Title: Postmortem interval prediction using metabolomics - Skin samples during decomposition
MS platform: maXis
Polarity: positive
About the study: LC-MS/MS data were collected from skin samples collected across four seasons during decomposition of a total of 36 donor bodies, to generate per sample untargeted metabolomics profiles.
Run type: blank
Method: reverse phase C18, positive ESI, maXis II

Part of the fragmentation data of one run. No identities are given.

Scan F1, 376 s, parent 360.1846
105.0333 9
163.0766 100
164.0618 8
179.0736 17
205.1521 8
221.1324 12
345.2961 4
360.1813 17

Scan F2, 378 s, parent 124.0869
97.9322 23
124.0877 100

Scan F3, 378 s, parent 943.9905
179.1025 18
250.1493 12
273.1803 11
284.9616 14
285.1866 10
294.9775 10
313.2722 8
348.9434 7
351.1515 9
389.0464 17
413.2581 14
447.3343 13
454.8529 10
484.1407 9
503.2576 11
564.8600 17
599.8694 12
602.1895 8
620.3177 5
672.0601 10
867.3460 4
921.1330 9
943.9852 100

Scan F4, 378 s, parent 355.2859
105.0368 100
113.0682 68
147.0866 86
319.0899 43
331.3249 48
353.2473 48
353.2896 56

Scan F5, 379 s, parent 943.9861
199.1469 12
247.1966 9
259.1259 12
281.1538 9
308.0102 11
323.1873 10
337.0102 9
337.1060 8
365.0919 15
373.2209 11
395.0566 7
480.8900 8
490.1346 10
514.9719 5
523.2977 10
540.0332 9
551.3080 10
563.0732 11
576.2586 7
591.2461 8
595.3498 13
596.9619 7
628.9777 10
630.9597 13
631.2355 10
637.4467 8
649.3735 10
725.0295 9
943.9960 100

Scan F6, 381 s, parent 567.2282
134.1406 28
222.8122 31
233.0815 56
251.0850 100
251.1065 80
255.0468 38
269.1457 94
293.9294 23
323.0908 59
337.0490 66
337.1032 100
338.1207 58
347.1088 95
349.0520 61
355.2109 67
399.0859 84
445.0790 67
479.2015 47
549.3652 50
564.1792 88
565.2551 61
565.5843 20

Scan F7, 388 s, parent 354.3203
99.0644 53
113.0816 72
222.0542 40
230.1419 33
240.2156 48
288.1567 36
288.8255 45
294.3063 36
313.3011 37
314.2984 37
331.2849 90
332.3044 68
335.3250 43
341.9504 17
352.2021 38
352.2214 32
354.3238 100

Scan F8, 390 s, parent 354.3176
113.0847 39
115.0685 46
147.0869 54
149.0578 37
175.1580 29
211.1868 40
218.9210 20
289.1768 32
322.2865 40
331.1958 26
331.2737 56
331.3016 100
332.2635 29
332.3176 51
333.3146 32
352.2309 34

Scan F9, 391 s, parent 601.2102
171.1156 6
179.0671 6
221.1398 9
222.9307 3
230.1244 5
233.0813 11
241.8183 7
247.0836 7
247.1599 5
261.0913 14
261.1162 23
277.0983 3
288.1439 5
337.1042 19
364.9484 4
365.0231 7
365.1353 43
366.1357 5
381.0623 8
381.0945 6
381.3993 6
382.0341 3
382.0911 12
389.0437 5
389.1015 7
409.1284 7
443.1759 3
446.1109 6
452.2930 8
462.8163 4
463.9329 4
479.1686 9
524.5186 4
564.1488 4
585.4117 4
601.2039 100

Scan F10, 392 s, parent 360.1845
82.9681 16
105.0358 14
163.0748 100
164.0206 8
164.0827 28
165.0775 9
198.1200 8
221.1157 10
339.1698 9

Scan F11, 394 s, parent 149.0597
105.0357 10
149.0599 100

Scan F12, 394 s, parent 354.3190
111.1063 55
127.0932 31
137.1321 65
222.0636 77
227.0679 78
230.1409 50
232.1183 25
247.0743 77
315.3232 39
325.0183 43
331.1972 27
331.2312 24
331.2940 88
332.2660 59
337.1249 30
354.3222 100

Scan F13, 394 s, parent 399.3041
225.0757 10
268.0565 7
310.2167 7
337.0662 10
337.1047 17
339.0597 6
397.2701 7
397.2984 7
399.3029 100

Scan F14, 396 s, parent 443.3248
101.0719 11
211.0934 6
233.0268 5
233.0852 47
234.0280 6
234.0841 14
267.1575 6
333.0627 4
333.1095 4
337.0831 7
385.2747 4
389.1405 4
418.2894 4
443.3297 100

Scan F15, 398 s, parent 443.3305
149.0567 18
170.9890 14
233.0752 82
234.0835 14
235.1245 6
257.0667 6
333.0961 9
345.1765 11
357.4370 5
381.1345 18
385.1557 13
389.1219 12
395.1343 5
441.3080 13
443.3291 100

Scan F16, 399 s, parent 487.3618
178.1119 54
213.0176 76
233.0820 51
255.0840 68
261.1017 49
277.0289 100
277.1076 81
279.0986 41
289.0895 65
293.1174 27
365.1498 94
391.0961 59
418.2477 29
421.2991 84
457.3166 70
468.3832 59
485.1841 59
485.2807 32

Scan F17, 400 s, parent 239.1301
105.0402 10
109.1028 23
145.0533 18
163.0608 100
163.0746 99
164.0710 26
239.1277 50

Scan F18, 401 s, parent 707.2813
223.0264 2
317.0693 3
337.0843 9
338.0755 2
338.1126 2
365.1381 100
366.0595 3
366.0891 5
366.1464 31
367.1604 2
393.2411 3
395.0531 3
395.1765 2
407.0425 3
454.3384 4
687.2813 2

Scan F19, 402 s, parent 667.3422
233.0758 3
325.2007 70
326.1721 8
326.2009 11
327.2127 3
351.1113 2
352.1761 2
353.0644 2
356.2883 2
365.0353 2
365.0608 4
365.1348 100
366.1331 24
367.1356 7
510.2850 2
664.4669 7
664.5059 4
665.4751 3

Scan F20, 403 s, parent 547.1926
207.0409 3
214.1168 5
233.0003 4
233.0741 18
234.0823 6
235.1257 4
235.1760 4
236.0868 3
263.1103 5
283.0232 4
329.0612 4
337.0051 3
337.1042 100
338.0235 3
338.0775 6
338.1092 23
339.1133 9
365.1420 3
378.1216 3
479.3289 3
545.3557 7

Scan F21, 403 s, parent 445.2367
157.2050 2
159.0248 2
176.9821 1
177.0332 3
179.0636 10
180.0693 2
202.9757 1
213.0305 1
231.0296 1
233.0544 3
233.0801 6
241.0154 1
253.1388 2
259.0343 8
277.0515 2
287.0740 2
287.1017 2
315.0375 2
315.0977 6
333.0844 2
333.1075 4
334.1227 2
343.1776 2
345.1725 2
346.3038 1
371.1569 3
372.1743 1
387.9865 1
389.0601 1
389.0964 1
389.1733 12
411.1544 1
442.6712 1
443.2417 2
443.3367 24
445.2337 100

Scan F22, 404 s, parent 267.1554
95.0845 14
109.0682 8
231.1440 12
247.2094 10
249.1557 12
267.1554 100

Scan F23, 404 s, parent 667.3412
125.0336 3
145.0909 3
233.0762 3
243.0825 4
244.9988 5
247.1659 3
261.8981 4
325.1946 59
326.1576 4
326.2004 9
337.1113 8
338.0947 3
340.1881 3
349.2604 4
352.2005 4
353.0751 9
355.2944 5
365.0028 3
365.0326 4
365.0784 7
365.1423 100
366.1328 13
367.1367 6
367.2166 4
372.9508 3
397.0446 3
399.9231 3
408.1774 6
423.1368 3
445.2348 4
454.1063 5
489.2903 4
664.4471 6
664.4664 6
665.3795 4
665.4431 3

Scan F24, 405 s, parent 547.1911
233.0457 4
233.0746 12
337.0085 3
337.1037 100
338.1058 18
339.0387 2
339.1118 7
545.3983 3

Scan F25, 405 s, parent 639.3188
229.9757 7
233.0888 6
271.2344 4
325.1105 5
325.1526 7
325.1988 100
326.2028 35
327.2024 9
336.9995 4
337.0270 4
337.0938 55
337.8552 2
338.1012 10
339.1071 6
365.1464 10
451.2695 7

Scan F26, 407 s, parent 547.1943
233.0816 12
337.1065 100
338.1112 16
339.1094 3
509.2760 2

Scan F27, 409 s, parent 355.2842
111.0607 31
127.1459 46
137.1242 23
222.0599 33
236.2278 28
263.2193 23
264.2526 27
313.2883 13
316.2897 23
331.3018 100
332.2642 19
337.2140 26
353.2723 19
353.2995 26

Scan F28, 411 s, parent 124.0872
83.0639 17
124.0901 100

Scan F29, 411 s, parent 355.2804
95.0765 10
117.0568 9
117.0744 11
147.1018 5
179.1811 10
181.1274 5
198.0148 7
226.9497 6
230.1962 4
263.2466 13
265.2110 8
313.2783 13
315.2730 10
317.1870 5
325.0299 5
331.1634 2
331.3010 24
332.2765 6
332.3094 10
349.2757 8
349.3032 7
353.0257 5
353.0755 5
355.2844 100

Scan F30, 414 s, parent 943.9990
189.1225 9
261.2104 9
323.0074 7
345.2389 6
352.2608 14
389.0640 7
401.1799 14
455.1456 7
487.1552 6
561.1830 8
604.5013 4
624.4384 8
627.9769 8
629.0023 5
732.1280 9
735.5680 2
943.9894 100

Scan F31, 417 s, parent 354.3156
97.0206 22
117.0750 30
131.0681 28
151.0954 23
176.0066 24
219.0426 25
219.1651 22
277.2199 16
313.2797 16
317.2009 18
324.0027 12
325.0331 16
331.2659 16
331.3036 100
332.2673 22
332.3051 25
333.3196 13
334.7122 9
339.1654 5
349.2460 12
351.8952 5
352.2754 12

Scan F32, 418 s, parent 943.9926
231.0570 13
233.0745 23
235.1033 20
337.0987 17
366.0998 4
395.0499 9
511.3333 14
519.3166 11
529.2360 12
604.2252 12
615.4307 5
622.8514 7
628.8022 15
638.2446 16
675.3007 15
943.9795 100

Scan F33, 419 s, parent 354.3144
100.0676 22
101.0573 16
109.1080 26
115.0483 16
127.9434 9
131.0891 12
147.0884 11
167.0972 12
207.2175 17
222.0278 16
286.1250 15
303.0045 19
313.2301 16
313.2961 15
314.1733 14
330.1619 15
331.1153 13
331.3023 100
332.2778 38
336.0549 9
336.2825 16

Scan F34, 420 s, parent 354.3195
129.0442 21
131.0871 14
145.0971 13
169.0035 11
179.0873 22
195.1039 12
209.1510 15
217.0762 12
253.2977 23
254.8419 4
285.2415 14
313.2588 12
313.2941 18
324.1847 14
331.2964 67
332.3073 27
333.3133 6
349.3163 10
352.2114 18
354.3200 100

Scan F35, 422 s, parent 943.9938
181.0992 6
287.0197 8
298.9495 10
337.0964 15
337.1152 13
344.9685 7
365.1361 8
369.2332 13
423.0986 5
492.9431 9
552.3203 9
568.0189 7
606.7963 11
629.1741 7
633.3742 3
693.3597 11
721.1315 6
884.8785 5
923.0511 6
943.9946 100

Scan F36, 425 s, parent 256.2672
93.0714 93
121.0969 66
129.9756 100
153.1371 59

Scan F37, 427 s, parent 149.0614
105.0325 11
149.0596 100

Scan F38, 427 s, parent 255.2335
97.1045 80
105.0147 65
111.0755 49
113.0636 80
129.0924 86
135.1209 57
139.1115 73
143.0921 80
143.1131 53
153.1302 43
155.1480 79
161.1348 52
172.1470 70
201.1734 77
219.2031 100
220.2003 52
237.1998 47
238.2172 40
255.2363 77

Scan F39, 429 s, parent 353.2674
86.9010 40
95.0154 94
125.1285 54
142.1277 34
152.1042 50
159.0872 43
179.0107 21
189.1138 36
255.2424 53
292.1675 36
295.2689 42
313.2787 72
314.2961 45
331.2629 67
331.2821 62
331.3098 100
331.7298 11
332.2836 36
332.3159 59
337.1860 21
338.3303 35
349.2542 43
349.3083 41
349.7700 23
351.2125 74

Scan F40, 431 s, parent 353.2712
100.0596 14
155.1312 15
230.1221 9
233.0705 9
310.7857 4
313.2560 14
313.2817 29
331.2328 16
331.3015 100
332.3127 9
333.3069 10
349.3159 43
349.8689 6
351.1219 10
351.1670 9
351.2090 24
